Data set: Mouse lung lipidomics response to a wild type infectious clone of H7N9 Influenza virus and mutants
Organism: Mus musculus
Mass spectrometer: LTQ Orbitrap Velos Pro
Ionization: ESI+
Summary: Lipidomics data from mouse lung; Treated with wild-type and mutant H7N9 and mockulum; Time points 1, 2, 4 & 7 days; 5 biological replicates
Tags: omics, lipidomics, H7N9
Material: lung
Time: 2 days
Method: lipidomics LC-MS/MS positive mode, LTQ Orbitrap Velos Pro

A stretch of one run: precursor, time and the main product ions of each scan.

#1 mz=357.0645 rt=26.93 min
mz | 341.0881 | 339.2679 | 297.2130 | 287.0613 | 284.8957 | 270.0211 | 268.9986 | 267.9742 | 267.0457 | 245.2026 | 133.0695 | 115.0113
Int. | 11 | 4 | 3 | 7 | 3 | 2 | 100 | 18 | 22 | 13 | 2 | 4

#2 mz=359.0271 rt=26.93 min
mz | 343.0321 | 289.0031 | 288.0060 | 287.0059 | 286.0083 | 272.9716 | 270.9928 | 269.9943 | 268.9936 | 243.1197 | 234.9971 | 229.9120 | 147.9801 | 147.9293 | 142.8868 | 101.8651
Int. | 4 | 100 | 33 | 71 | 8 | 5 | 11 | 4 | 5 | 4 | 3 | 4 | 3 | 4 | 3 | 4

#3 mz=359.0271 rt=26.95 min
mz | 343.0544 | 342.2397 | 341.2872 | 340.3477 | 327.0562 | 323.3672 | 314.2430 | 313.2610 | 305.3008 | 301.3250 | 299.0933 | 296.2936 | 289.0062 | 287.2124 | 274.0779 | 271.0194 | 270.0943 | 269.0038 | 268.1212 | 263.2131 | 171.1154 | 137.0721
Int. | 12 | 23 | 100 | 16 | 6 | 3 | 38 | 4 | 6 | 6 | 13 | 7 | 6 | 5 | 3 | 45 | 18 | 36 | 3 | 5 | 3 | 5

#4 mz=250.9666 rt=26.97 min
mz | 241.9324 | 233.2249 | 223.0764 | 215.2147 | 210.1233 | 209.1779 | 207.1379 | 205.1118 | 193.1793 | 191.2017 | 181.9041 | 181.0479 | 175.0385 | 173.1927 | 153.0699 | 141.0997 | 139.0475 | 125.1339 | 117.0785 | 113.1079 | 99.0450 | 95.0890
Int. | 4 | 100 | 15 | 29 | 17 | 16 | 11 | 10 | 16 | 11 | 3 | 4 | 61 | 5 | 6 | 4 | 7 | 8 | 15 | 7 | 6 | 6

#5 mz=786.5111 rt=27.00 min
mz | 777.6598 | 771.2629 | 769.2825 | 768.5397 | 751.5968 | 750.5261 | 743.6215 | 742.6871 | 727.6659 | 726.6218 | 705.4004 | 688.7108 | 645.6443 | 627.6202 | 614.6140 | 601.6171 | 548.7087 | 547.2729 | 473.2309 | 399.0684 | 325.1243 | 184.0838
Int. | 9 | 18 | 27 | 45 | 9 | 6 | 9 | 9 | 15 | 8 | 7 | 7 | 32 | 8 | 13 | 100 | 5 | 9 | 15 | 26 | 17 | 46

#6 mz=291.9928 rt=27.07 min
mz | 275.1942 | 274.2679 | 273.2258 | 250.1428 | 248.1023 | 247.1347 | 246.1821 | 235.2592 | 233.7597 | 232.1731 | 229.2244 | 216.9695 | 215.0588 | 192.1437 | 187.0917 | 182.1832 | 166.1069 | 152.0343 | 151.1369 | 135.1090 | 123.1041 | 109.1151
Int. | 57 | 100 | 53 | 14 | 7 | 30 | 7 | 12 | 15 | 10 | 9 | 15 | 12 | 15 | 9 | 8 | 13 | 14 | 8 | 8 | 13 | 10

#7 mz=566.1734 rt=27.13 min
mz | 549.5353 | 548.3806 | 547.4703 | 530.5331 | 521.1823 | 520.3690 | 508.4515 | 506.2932 | 504.4838 | 503.2622 | 478.2678 | 468.4638 | 461.0849 | 443.4649 | 392.3466 | 372.1436 | 370.9991 | 299.0394 | 297.0857 | 281.0415 | 223.0528 | 207.0909
Int. | 15 | 20 | 10 | 4 | 100 | 12 | 5 | 4 | 3 | 21 | 3 | 4 | 11 | 3 | 3 | 7 | 6 | 24 | 24 | 38 | 22 | 4

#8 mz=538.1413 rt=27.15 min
mz | 521.0440 | 519.7632 | 505.0441 | 503.7873 | 493.4966 | 478.6787 | 475.2138 | 283.0073 | 282.0579 | 280.9878
Int. | 100 | 8 | 35 | 2 | 7 | 3 | 4 | 12 | 4 | 10

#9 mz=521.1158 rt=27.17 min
mz | 505.1875 | 504.3529 | 503.3667 | 502.3895 | 485.4350 | 476.3495 | 475.3185 | 463.3692 | 461.3885 | 447.3166 | 433.1835 | 416.1154 | 415.3327 | 374.0608 | 373.0714 | 342.0409 | 339.0927 | 298.9665 | 297.0452 | 280.9980 | 222.9659 | 207.0971
Int. | 13 | 10 | 100 | 40 | 8 | 19 | 24 | 17 | 12 | 9 | 7 | 22 | 16 | 59 | 14 | 10 | 11 | 24 | 23 | 73 | 33 | 6

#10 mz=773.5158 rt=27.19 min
mz | 623.0068 | 596.4233 | 548.5983 | 507.4170 | 240.9319 | 220.7438 | 219.1729 | 185.0758 | 184.0721 | 131.1392 | 106.1467
Int. | 5 | 4 | 5 | 5 | 4 | 4 | 14 | 14 | 100 | 4 | 4

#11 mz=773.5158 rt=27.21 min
mz | 756.6464 | 755.5885 | 754.9320 | 744.1132 | 737.6104 | 728.4862 | 715.4523 | 714.5812 | 713.6499 | 688.5072 | 675.5569 | 643.6229 | 632.6219 | 588.6079 | 533.3521 | 532.4554 | 489.2108 | 410.2804 | 374.2971 | 373.1788 | 219.1366 | 184.0770
Int. | 17 | 100 | 15 | 5 | 14 | 6 | 10 | 7 | 15 | 7 | 11 | 5 | 15 | 5 | 8 | 8 | 5 | 7 | 5 | 5 | 14 | 16

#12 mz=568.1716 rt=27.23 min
mz | 559.5948 | 551.5302 | 550.4070 | 549.4075 | 532.5767 | 523.1674 | 522.4110 | 521.5499 | 510.3262 | 508.4174 | 505.4352 | 504.3976 | 487.4737 | 481.3177 | 470.3717 | 463.2690 | 301.0930 | 300.1543 | 299.0473 | 297.1862 | 281.1570 | 223.0309
Int. | 10 | 19 | 38 | 19 | 8 | 100 | 12 | 6 | 20 | 8 | 43 | 7 | 18 | 19 | 7 | 37 | 10 | 6 | 19 | 6 | 12 | 6

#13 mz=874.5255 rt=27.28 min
mz | 857.7979 | 856.7914 | 856.0255 | 838.5314 | 816.5970 | 815.7240 | 814.0786 | 789.5773 | 787.6571 | 786.9454 | 786.2535 | 773.4622 | 757.6024 | 756.5597 | 714.5504 | 702.5585 | 689.6848 | 686.5365 | 658.7333 | 602.4716 | 590.3712 | 184.1614
Int. | 7 | 65 | 7 | 11 | 8 | 13 | 6 | 8 | 22 | 12 | 6 | 100 | 6 | 5 | 8 | 5 | 52 | 6 | 8 | 7 | 6 | 11

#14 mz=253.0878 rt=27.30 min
mz | 235.8704 | 235.1322 | 225.2850 | 217.2210 | 211.0194 | 209.0452 | 207.1618 | 197.0547 | 195.9829 | 195.0060 | 193.0782 | 175.1689 | 169.0275 | 157.0092 | 155.0260 | 141.1095 | 135.1605 | 132.9695 | 125.0592 | 109.1251 | 97.1299
Int. | 7 | 100 | 6 | 20 | 55 | 3 | 13 | 8 | 3 | 51 | 16 | 4 | 6 | 3 | 3 | 2 | 2 | 3 | 3 | 3 | 5

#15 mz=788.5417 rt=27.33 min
mz | 771.5933 | 770.5868 | 752.5952 | 729.3774 | 725.6305 | 711.6389 | 650.4696 | 647.4875 | 604.4698 | 603.5864 | 184.8038 | 183.9664
Int. | 2 | 93 | 2 | 5 | 3 | 5 | 8 | 4 | 3 | 100 | 2 | 55

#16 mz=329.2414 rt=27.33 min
mz | 329.2415 | 268.9489 | 268.2623 | 255.1192 | 244.9976 | 197.0772 | 195.0351 | 184.8563 | 183.0617 | 181.0825 | 176.9880 | 174.9913 | 137.0565 | 123.0409 | 116.9677 | 98.9839
Int. | 100 | 1 | 6 | 2 | 1 | 1 | 8 | 1 | 2 | 1 | 1 | 2 | 1 | 1 | 2 | 33

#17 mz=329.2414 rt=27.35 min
mz | 329.2459 | 312.2770 | 311.0847 | 293.1617 | 284.2371 | 283.2308 | 273.1675 | 269.1507 | 268.2289 | 266.1912 | 255.1053 | 252.9579 | 250.9459 | 209.1559 | 197.2001 | 187.0757 | 183.0405 | 176.9278 | 174.9993 | 137.0626 | 123.0697
Int. | 7 | 3 | 25 | 2 | 12 | 2 | 3 | 5 | 13 | 2 | 8 | 100 | 40 | 3 | 4 | 4 | 3 | 7 | 14 | 6 | 2

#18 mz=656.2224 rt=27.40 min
mz | 593.1491 | 445.8131 | 445.1655 | 429.1907 | 389.0351 | 371.7086 | 371.1051 | 355.0933 | 297.0826 | 281.0003 | 223.0457 | 206.9839
Int. | 22 | 3 | 35 | 4 | 3 | 3 | 100 | 39 | 4 | 2 | 23 | 8

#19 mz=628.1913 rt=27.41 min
mz | 611.2419 | 610.4644 | 609.6031 | 593.2242 | 571.3547 | 565.5548 | 564.5440 | 547.4431 | 505.2182 | 445.2006 | 433.1598 | 429.3990 | 371.0761 | 359.1089 | 355.1307 | 343.2900 | 342.2164 | 341.2551 | 297.1520 | 267.0535 | 222.9905 | 207.0816
Int. | 10 | 15 | 6 | 24 | 6 | 9 | 5 | 7 | 7 | 37 | 5 | 4 | 100 | 5 | 24 | 5 | 11 | 38 | 8 | 4 | 30 | 11

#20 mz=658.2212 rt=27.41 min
mz | 640.4851 | 595.1292 | 593.9421 | 579.0649 | 447.0932 | 446.1244 | 445.1738 | 431.1377 | 430.2027 | 373.0543 | 372.0385 | 371.0366 | 357.0220 | 356.1530 | 355.0513 | 299.0642 | 298.0287 | 225.0366 | 224.0544 | 222.9799 | 208.0714 | 207.0153
Int. | 5 | 45 | 4 | 4 | 50 | 15 | 15 | 7 | 4 | 100 | 46 | 71 | 46 | 14 | 26 | 5 | 3 | 12 | 10 | 27 | 6 | 12

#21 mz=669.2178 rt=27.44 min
mz | 651.5141 | 650.6799 | 634.5886 | 625.5623 | 624.4590 | 623.3884 | 613.3057 | 611.4575 | 610.5745 | 609.4917 | 608.8199 | 606.4908 | 605.6671 | 588.5820 | 587.6531 | 571.4676 | 545.4829 | 539.3841 | 505.4125 | 484.4607 | 475.2714 | 194.9769
Int. | 74 | 53 | 12 | 19 | 23 | 15 | 27 | 23 | 11 | 24 | 17 | 45 | 23 | 12 | 15 | 100 | 13 | 19 | 12 | 50 | 16 | 14

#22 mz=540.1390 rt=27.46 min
mz | 523.3651 | 522.5798 | 521.6917 | 507.0817 | 504.4692 | 496.4515 | 495.4181 | 494.4763 | 482.4501 | 480.3745 | 479.3773 | 477.4523 | 476.5671 | 466.4802 | 459.4777 | 441.3902 | 435.4272 | 411.3058 | 327.2576 | 301.2395 | 284.1064 | 283.1953
Int. | 100 | 93 | 29 | 36 | 10 | 12 | 67 | 13 | 13 | 12 | 11 | 95 | 6 | 7 | 32 | 11 | 9 | 9 | 12 | 6 | 7 | 20

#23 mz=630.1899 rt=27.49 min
mz | 613.4446 | 612.5373 | 611.5917 | 595.2571 | 593.9180 | 585.4379 | 572.4798 | 571.4695 | 569.7311 | 567.4917 | 531.6060 | 489.4873 | 447.2198 | 377.3770 | 373.1714 | 372.2162 | 371.2080 | 357.1176 | 355.0797 | 345.2872 | 341.3256 | 309.2674
Int. | 53 | 100 | 49 | 56 | 25 | 24 | 35 | 21 | 29 | 36 | 22 | 22 | 42 | 27 | 93 | 29 | 73 | 40 | 38 | 23 | 27 | 23

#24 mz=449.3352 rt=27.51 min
mz | 433.1906 | 432.3232 | 431.2567 | 417.3637 | 415.4761 | 413.3969 | 404.2159 | 403.3564 | 393.0500 | 390.4406 | 389.4226 | 387.3887 | 386.2859 | 361.3003 | 319.2490 | 313.2566 | 295.2168 | 291.1917 | 290.2202 | 263.0980 | 243.0088 | 141.1409
Int. | 36 | 16 | 100 | 8 | 5 | 5 | 37 | 6 | 26 | 6 | 18 | 7 | 16 | 5 | 6 | 10 | 5 | 8 | 6 | 6 | 8 | 7

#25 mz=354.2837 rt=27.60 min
mz | 337.2019 | 336.2800 | 309.1258 | 266.9539 | 175.0347 | 103.0461
Int. | 36 | 12 | 5 | 12 | 69 | 100

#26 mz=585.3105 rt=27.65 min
mz | 568.4036 | 567.7130 | 567.0834 | 543.5032 | 541.5071 | 540.3889 | 527.3008 | 525.3903 | 522.5469 | 521.8151 | 511.3914 | 504.4261 | 487.5750 | 397.2545 | 374.0502 | 371.9135 | 339.3407 | 326.2639 | 311.2744 | 301.1925 | 251.1036 | 195.0422
Int. | 37 | 32 | 72 | 10 | 12 | 32 | 43 | 21 | 41 | 14 | 18 | 24 | 9 | 12 | 36 | 27 | 12 | 10 | 12 | 14 | 10 | 100

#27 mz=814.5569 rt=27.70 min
mz | 797.6562 | 796.6145 | 778.6393 | 756.6885 | 755.5647 | 714.5217 | 673.6891 | 630.5388 | 629.6215 | 628.7317 | 627.6501 | 184.0244
Int. | 3 | 78 | 4 | 3 | 2 | 7 | 6 | 2 | 100 | 5 | 4 | 18

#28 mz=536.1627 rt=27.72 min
mz | 476.8677 | 417.8556 | 415.0348 | 359.0272 | 355.0683 | 344.9748 | 341.0165 | 326.9641 | 299.0605 | 281.0499 | 239.0938 | 225.0415 | 223.0622 | 221.0832 | 167.0546 | 149.0442 | 147.0647 | 100.1119
Int. | 2 | 2 | 44 | 16 | 3 | 22 | 9 | 6 | 100 | 74 | 6 | 5 | 10 | 11 | 12 | 57 | 3 | 3

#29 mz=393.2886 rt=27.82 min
mz | 376.3527 | 375.3048 | 357.3108 | 333.3149 | 281.1260 | 280.1125 | 279.1459 | 263.0685 | 262.1020 | 261.1794 | 239.2410 | 235.1488 | 168.9840 | 168.0440 | 167.0016 | 154.9369 | 150.9377 | 149.9609 | 148.9354 | 114.0630 | 113.0817
Int. | 3 | 26 | 4 | 3 | 100 | 72 | 15 | 17 | 11 | 8 | 3 | 3 | 11 | 22 | 13 | 12 | 45 | 66 | 66 | 18 | 38

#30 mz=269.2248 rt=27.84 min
mz | 251.2004 | 233.2075 | 227.1907 | 213.1698 | 199.1559 | 189.2328 | 187.1022 | 177.1335 | 175.1365 | 173.1481 | 163.2075 | 159.0705 | 157.1085 | 149.0921 | 135.1064 | 123.0591 | 121.1578 | 119.0284 | 109.1396 | 107.0785 | 95.1138 | 93.0939
Int. | 100 | 18 | 17 | 56 | 17 | 23 | 14 | 18 | 21 | 18 | 10 | 18 | 8 | 8 | 8 | 8 | 8 | 8 | 11 | 9 | 11 | 19

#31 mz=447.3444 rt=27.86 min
mz | 431.0709 | 430.3344 | 429.3241 | 411.3761 | 402.2032 | 401.1454 | 387.2766 | 384.4267 | 363.1475 | 357.2896 | 343.0645 | 341.1731 | 335.2387 | 317.3086 | 307.2121 | 289.0432 | 181.0328 | 167.0084 | 148.9546 | 141.0372 | 99.1055 | 85.0486
Int. | 100 | 13 | 29 | 7 | 8 | 3 | 8 | 4 | 2 | 2 | 11 | 2 | 5 | 3 | 42 | 94 | 2 | 5 | 10 | 65 | 16 | 16

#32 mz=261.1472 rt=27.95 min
mz | 244.2496 | 243.2577 | 226.2089 | 225.0511 | 220.0358 | 219.1349 | 216.1732 | 215.1259 | 205.1826 | 203.2092 | 202.1024 | 201.2095 | 187.1269 | 186.1233 | 176.1830 | 175.2050 | 174.1743 | 173.0939 | 170.1782 | 155.1122 | 113.0312 | 109.1336
Int. | 26 | 100 | 5 | 21 | 17 | 17 | 13 | 6 | 12 | 16 | 7 | 12 | 9 | 5 | 5 | 13 | 6 | 10 | 6 | 5 | 6 | 7

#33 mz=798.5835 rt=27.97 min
mz | 781.4802 | 780.5322 | 762.6174 | 754.4980 | 753.5090 | 740.6418 | 739.5326 | 738.4305 | 716.8555 | 700.6030 | 699.7765 | 696.9479 | 668.7008 | 657.6600 | 639.4564 | 613.6057 | 558.3070 | 514.3930 | 435.2838 | 364.3270 | 327.2097 | 184.0022
Int. | 6 | 100 | 21 | 7 | 4 | 11 | 11 | 5 | 5 | 7 | 6 | 4 | 4 | 26 | 8 | 28 | 6 | 6 | 8 | 6 | 7 | 9

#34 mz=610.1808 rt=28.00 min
mz | 418.9929 | 415.0348 | 400.9832 | 355.0682 | 344.9752 | 299.0604 | 285.0083 | 281.0498 | 266.9979 | 239.0940 | 221.0833 | 184.0730 | 167.0548 | 149.0441
Int. | 6 | 10 | 10 | 100 | 5 | 19 | 30 | 15 | 4 | 13 | 28 | 2 | 4 | 16

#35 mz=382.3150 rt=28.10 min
mz | 369.3113 | 365.3700 | 364.3099 | 354.2945 | 346.2865 | 341.2617 | 339.2246 | 337.3631 | 336.3993 | 324.3643 | 323.2453 | 322.1603 | 311.3532 | 309.2866 | 307.2496 | 284.3255 | 222.2209 | 175.1172 | 103.0629 | 100.1141
Int. | 3 | 18 | 36 | 5 | 5 | 7 | 3 | 28 | 7 | 3 | 23 | 9 | 6 | 4 | 4 | 3 | 2 | 52 | 100 | 2

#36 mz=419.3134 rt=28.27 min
mz | 402.3532 | 401.3540 | 387.2740 | 383.3300 | 377.1742 | 375.3972 | 374.3719 | 371.0752 | 363.3001 | 361.3146 | 359.2027 | 356.3107 | 345.3134 | 293.1986 | 275.0688 | 265.2882 | 263.2722 | 243.2178 | 242.2791 | 149.0473 | 127.1262 | 123.0553
Int. | 13 | 40 | 2 | 5 | 3 | 3 | 13 | 4 | 4 | 6 | 8 | 6 | 3 | 50 | 100 | 15 | 2 | 3 | 2 | 15 | 62 | 3

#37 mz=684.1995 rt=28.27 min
mz | 593.8046 | 429.0893 | 418.9915 | 417.2242 | 400.9818 | 359.0268 | 355.0681 | 342.9959 | 341.0167 | 324.9851 | 299.0601 | 285.0083 | 281.0493 | 266.9982 | 239.0929 | 225.0417 | 223.0627 | 221.0830 | 207.0319 | 167.0546 | 149.0442 | 92.9410
Int. | 2 | 6 | 8 | 2 | 12 | 100 | 27 | 3 | 48 | 6 | 16 | 34 | 12 | 5 | 15 | 37 | 3 | 32 | 3 | 11 | 44 | 2

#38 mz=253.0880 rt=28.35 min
mz | 236.1532 | 235.1696 | 225.2576 | 217.2220 | 210.9912 | 209.8477 | 207.2325 | 197.0823 | 195.0526 | 193.1027 | 189.2054 | 183.1816 | 175.1150 | 169.0651 | 165.2059 | 155.1313 | 141.1621 | 137.1157 | 135.0999 | 123.1511 | 121.0561 | 111.1120
Int. | 4 | 100 | 5 | 35 | 77 | 8 | 13 | 6 | 61 | 10 | 6 | 3 | 4 | 13 | 4 | 4 | 4 | 3 | 3 | 7 | 3 | 5

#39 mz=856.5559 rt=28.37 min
mz | 839.6686 | 838.5822 | 820.6680 | 813.5387 | 799.3779 | 798.6312 | 797.5400 | 796.4402 | 793.5852 | 770.3400 | 769.5193 | 718.5875 | 671.4598 | 574.0767 | 572.2682 | 524.3887 | 463.3980 | 306.0515 | 184.0412
Int. | 5 | 56 | 14 | 5 | 3 | 4 | 6 | 3 | 3 | 3 | 100 | 3 | 36 | 2 | 6 | 3 | 3 | 3 | 13

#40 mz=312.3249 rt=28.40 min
mz | 295.2662 | 294.3549 | 293.7151 | 282.0334 | 277.2934 | 270.3353 | 268.2223 | 267.2407 | 254.2455 | 253.1794 | 252.2172 | 239.2970 | 237.2499 | 183.1646 | 179.1273 | 169.0869 | 164.0943 | 163.1720 | 154.2019 | 152.1647 | 151.1200 | 123.1435
Int. | 55 | 100 | 15 | 6 | 10 | 9 | 6 | 55 | 8 | 16 | 12 | 7 | 11 | 13 | 6 | 5 | 7 | 5 | 7 | 7 | 6 | 5

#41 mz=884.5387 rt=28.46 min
mz | 867.4286 | 866.5806 | 849.5494 | 848.5366 | 846.4625 | 841.1838 | 826.6267 | 825.6251 | 808.6255 | 802.7153 | 799.4385 | 798.5787 | 797.5205 | 787.2052 | 767.3577 | 744.4431 | 699.6521 | 681.6279 | 624.0004 | 600.3693 | 442.1978 | 271.1753
Int. | 12 | 46 | 4 | 13 | 4 | 3 | 5 | 8 | 4 | 3 | 4 | 4 | 100 | 5 | 3 | 4 | 32 | 6 | 7 | 4 | 3 | 3

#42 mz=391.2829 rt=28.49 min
mz | 373.3111 | 289.1415 | 279.0836 | 261.1030 | 233.1279 | 166.9522 | 148.9633 | 141.1034 | 113.0575
Int. | 4 | 3 | 98 | 19 | 4 | 21 | 100 | 2 | 33

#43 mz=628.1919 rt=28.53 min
mz | 611.4240 | 610.5125 | 609.6721 | 593.2889 | 592.3024 | 583.3810 | 568.3552 | 565.4769 | 552.5570 | 547.3743 | 546.5211 | 529.4762 | 505.1631 | 453.3659 | 445.1723 | 439.4868 | 371.0602 | 355.1637 | 342.2554 | 341.3510 | 269.2196 | 223.0992
Int. | 22 | 30 | 9 | 10 | 7 | 5 | 9 | 7 | 6 | 8 | 5 | 8 | 8 | 11 | 9 | 6 | 21 | 14 | 24 | 100 | 6 | 8

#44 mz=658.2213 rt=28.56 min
mz | 641.5694 | 640.6331 | 639.4844 | 613.4070 | 600.4773 | 595.1449 | 523.0511 | 447.1199 | 446.2787 | 445.1920 | 429.1643 | 389.2322 | 373.0904 | 372.1014 | 371.0539 | 357.0955 | 356.1697 | 355.0602 | 225.1301 | 224.0755 | 222.9561 | 209.0208
Int. | 28 | 37 | 11 | 21 | 9 | 100 | 11 | 62 | 24 | 20 | 9 | 11 | 96 | 38 | 49 | 34 | 23 | 26 | 18 | 17 | 39 | 10

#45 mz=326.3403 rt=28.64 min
mz | 309.0969 | 308.1244 | 294.3454 | 291.1992 | 290.1389 | 285.0396 | 284.1274 | 282.2076 | 281.1980 | 280.1928 | 267.2076 | 266.2120 | 251.8871 | 250.8956 | 224.2440 | 197.1253 | 181.1961 | 180.1069 | 175.0041 | 163.1105 | 154.1639 | 99.1384
Int. | 31 | 70 | 4 | 9 | 4 | 7 | 22 | 3 | 27 | 5 | 12 | 12 | 8 | 100 | 4 | 3 | 5 | 4 | 15 | 5 | 3 | 4

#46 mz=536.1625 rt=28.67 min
mz | 415.0347 | 359.0267 | 355.0688 | 344.9744 | 341.0159 | 326.9636 | 299.0603 | 281.0498 | 239.0940 | 225.0411 | 223.0621 | 221.0830 | 167.0544 | 149.0441 | 147.0648
Int. | 38 | 17 | 3 | 25 | 9 | 6 | 100 | 76 | 6 | 5 | 10 | 13 | 12 | 57 | 4

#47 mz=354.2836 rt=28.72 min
mz | 337.2227 | 336.3996 | 309.2872 | 266.9725 | 175.0808 | 103.0577
Int. | 33 | 10 | 3 | 12 | 69 | 100

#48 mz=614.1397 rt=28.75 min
mz | 597.0847 | 595.6867 | 581.2083 | 579.1014 | 568.5649 | 563.0847 | 558.2839 | 556.5856 | 553.6016 | 551.4456 | 537.2433 | 516.4556 | 515.0928 | 505.2376 | 431.1834 | 414.8892 | 369.3189 | 359.1839 | 358.1621 | 357.1423 | 356.0664 | 355.1449
Int. | 70 | 9 | 3 | 100 | 3 | 4 | 2 | 2 | 2 | 5 | 2 | 2 | 2 | 5 | 3 | 2 | 2 | 6 | 5 | 12 | 3 | 2

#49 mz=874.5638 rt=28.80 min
mz | 862.9628 | 857.6282 | 856.6547 | 842.7706 | 839.7136 | 838.3700 | 816.6583 | 815.6469 | 814.8973 | 800.4861 | 797.9777 | 789.4681 | 787.5463 | 776.8568 | 775.9503 | 716.5502 | 689.6294 | 671.6255 | 601.5802 | 577.6630 | 575.6146 | 184.0669
Int. | 6 | 13 | 64 | 11 | 7 | 8 | 12 | 12 | 5 | 5 | 6 | 6 | 27 | 6 | 6 | 6 | 100 | 7 | 9 | 6 | 12 | 8

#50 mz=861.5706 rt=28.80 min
mz | 861.5737 | 780.7642 | 678.4647 | 676.5172 | 592.2602 | 498.2221 | 486.2213 | 455.9198 | 380.1788 | 282.1936 | 249.7221 | 236.1246 | 219.1732 | 213.0904 | 210.9795 | 207.9966 | 185.0757 | 184.0723 | 163.1109 | 147.0798 | 107.0487 | 96.9452
Int. | 18 | 4 | 4 | 4 | 19 | 20 | 22 | 3 | 7 | 4 | 4 | 3 | 100 | 10 | 4 | 10 | 6 | 33 | 84 | 6 | 37 | 3

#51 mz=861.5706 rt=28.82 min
mz | 844.6991 | 843.6348 | 825.6520 | 803.7371 | 802.5531 | 788.6697 | 787.6183 | 774.6393 | 770.5638 | 676.6539 | 654.7944 | 648.2405 | 643.5254 | 592.2814 | 590.6174 | 554.3384 | 524.2659 | 498.2456 | 486.3390 | 468.2251 | 219.2099 | 213.1730
Int. | 3 | 15 | 2 | 3 | 4 | 3 | 5 | 6 | 3 | 12 | 2 | 15 | 2 | 100 | 2 | 4 | 4 | 11 | 4 | 2 | 3 | 4

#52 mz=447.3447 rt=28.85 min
mz | 391.1044 | 361.0909 | 361.0236 | 343.0145 | 335.0429 | 268.9835 | 259.0114 | 255.0755 | 246.7459 | 245.0919 | 202.9263 | 189.0299 | 165.0300 | 161.1309 | 149.0435 | 149.0225 | 147.1161 | 147.0196 | 123.1158 | 117.0094 | 109.1012 | 95.0854
Int. | 12 | 4 | 4 | 3 | 8 | 2 | 26 | 7 | 2 | 11 | 2 | 26 | 9 | 2 | 3 | 13 | 19 | 29 | 3 | 100 | 3 | 2

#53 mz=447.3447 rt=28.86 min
mz | 432.0560 | 431.0002 | 429.3051 | 417.2145 | 402.2515 | 391.8233 | 391.0822 | 389.2072 | 387.2776 | 384.3324 | 343.0699 | 342.1031 | 335.1216 | 307.1418 | 289.0430 | 255.1415 | 245.1039 | 189.0481 | 148.8865 | 141.0067
Int. | 3 | 94 | 22 | 9 | 4 | 3 | 100 | 2 | 3 | 2 | 5 | 2 | 6 | 27 | 79 | 2 | 3 | 2 | 5 | 56

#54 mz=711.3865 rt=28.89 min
mz | 694.5864 | 693.9309 | 693.1581 | 675.4369 | 667.4998 | 666.6394 | 655.2836 | 654.0411 | 653.3439 | 651.5654 | 635.3612 | 630.5319 | 623.7615 | 613.5157 | 605.6023 | 590.7467 | 570.4755 | 565.9707 | 526.6492 | 365.1761 | 321.0890 | 313.1459
Int. | 8 | 12 | 38 | 19 | 10 | 16 | 9 | 11 | 100 | 15 | 9 | 7 | 8 | 70 | 8 | 9 | 9 | 11 | 21 | 13 | 13 | 7

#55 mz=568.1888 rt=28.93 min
mz | 551.4924 | 550.6033 | 549.4813 | 523.2800 | 520.0354 | 519.1337 | 505.4630 | 503.1662 | 463.3080 | 445.1414 | 371.0781 | 355.1464
Int. | 2 | 9 | 3 | 11 | 2 | 100 | 4 | 2 | 3 | 3 | 42 | 3

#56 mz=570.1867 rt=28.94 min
mz | 560.8967 | 553.3993 | 552.3270 | 537.3532 | 534.4255 | 525.4045 | 522.0021 | 521.1142 | 510.4521 | 508.4095 | 507.3787 | 506.5606 | 505.1985 | 489.3690 | 483.2704 | 471.4221 | 465.4094 | 385.3326 | 373.1093 | 372.1183 | 371.1685 | 311.3413
Int. | 4 | 20 | 33 | 3 | 3 | 7 | 3 | 100 | 3 | 3 | 14 | 4 | 4 | 3 | 11 | 4 | 5 | 9 | 34 | 9 | 11 | 6

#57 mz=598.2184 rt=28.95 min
mz | 535.1553 | 521.1682 | 520.2662 | 505.1213 | 447.2258 | 373.1108 | 372.1006 | 371.1576 | 357.0986 | 283.0126
Int. | 3 | 100 | 9 | 8 | 3 | 34 | 8 | 11 | 3 | 2

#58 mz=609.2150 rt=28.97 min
mz | 592.4666 | 591.4347 | 590.5356 | 577.5068 | 573.3239 | 572.4473 | 564.5212 | 563.7001 | 549.4343 | 546.5769 | 545.5737 | 535.4160 | 533.3008 | 511.5128 | 509.2778 | 479.6646 | 477.3405 | 463.4129 | 433.3687 | 415.3331 | 377.3265 | 343.1653
Int. | 19 | 100 | 48 | 15 | 14 | 13 | 27 | 22 | 40 | 34 | 17 | 18 | 11 | 19 | 17 | 14 | 10 | 18 | 14 | 11 | 10 | 14

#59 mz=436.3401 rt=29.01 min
mz | 432.6790 | 383.3182 | 360.0634 | 337.2298 | 266.7710 | 223.9082 | 201.8241 | 167.0318 | 149.0224 | 100.1117 | 98.9835
Int. | 5 | 5 | 7 | 6 | 5 | 5 | 6 | 7 | 56 | 100 | 26

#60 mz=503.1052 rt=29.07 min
mz | 415.0346 | 359.0271 | 344.9745 | 341.0161 | 326.9644 | 299.0603 | 281.0497 | 239.0934 | 225.0426 | 221.0831 | 167.0546 | 149.0441 | 147.0651
Int. | 37 | 21 | 48 | 13 | 12 | 81 | 58 | 10 | 2 | 20 | 22 | 100 | 6

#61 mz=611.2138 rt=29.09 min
mz | 419.9950 | 418.9939 | 416.0337 | 401.9839 | 400.9832 | 356.0686 | 355.0676 | 345.9735 | 300.0604 | 299.0606 | 286.0081 | 285.0081 | 282.0497 | 281.0502 | 268.0005 | 266.9987 | 240.0953 | 239.0944 | 222.0834 | 221.0831 | 150.0433 | 149.0440
Int. | 9 | 7 | 6 | 18 | 6 | 100 | 59 | 8 | 18 | 25 | 24 | 46 | 14 | 17 | 6 | 7 | 9 | 16 | 17 | 41 | 7 | 32

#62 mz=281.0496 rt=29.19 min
mz | 264.2340 | 263.1804 | 253.2617 | 246.0031 | 238.0363 | 235.2074 | 225.2279 | 223.2226 | 221.1390 | 211.1736 | 209.2159 | 207.2492 | 205.2230 | 199.0975 | 189.2103 | 179.1420 | 167.1540 | 149.1538 | 147.0754 | 123.0636 | 105.1026 | 97.1079
Int. | 6 | 100 | 3 | 3 | 3 | 12 | 5 | 8 | 53 | 5 | 7 | 6 | 3 | 4 | 4 | 5 | 2 | 4 | 3 | 4 | 5 | 4

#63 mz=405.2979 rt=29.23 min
mz | 388.0736 | 387.2225 | 370.1640 | 360.3014 | 347.2923 | 345.2276 | 342.2860 | 307.1908 | 293.1936 | 289.1403 | 279.0905 | 275.0798 | 265.0408 | 261.0492 | 247.0689 | 233.0737 | 148.9823 | 141.0314 | 127.0122 | 113.0583 | 99.1252 | 85.1128
Int. | 9 | 47 | 5 | 5 | 4 | 5 | 7 | 23 | 12 | 47 | 21 | 80 | 33 | 54 | 100 | 12 | 21 | 34 | 54 | 55 | 41 | 40
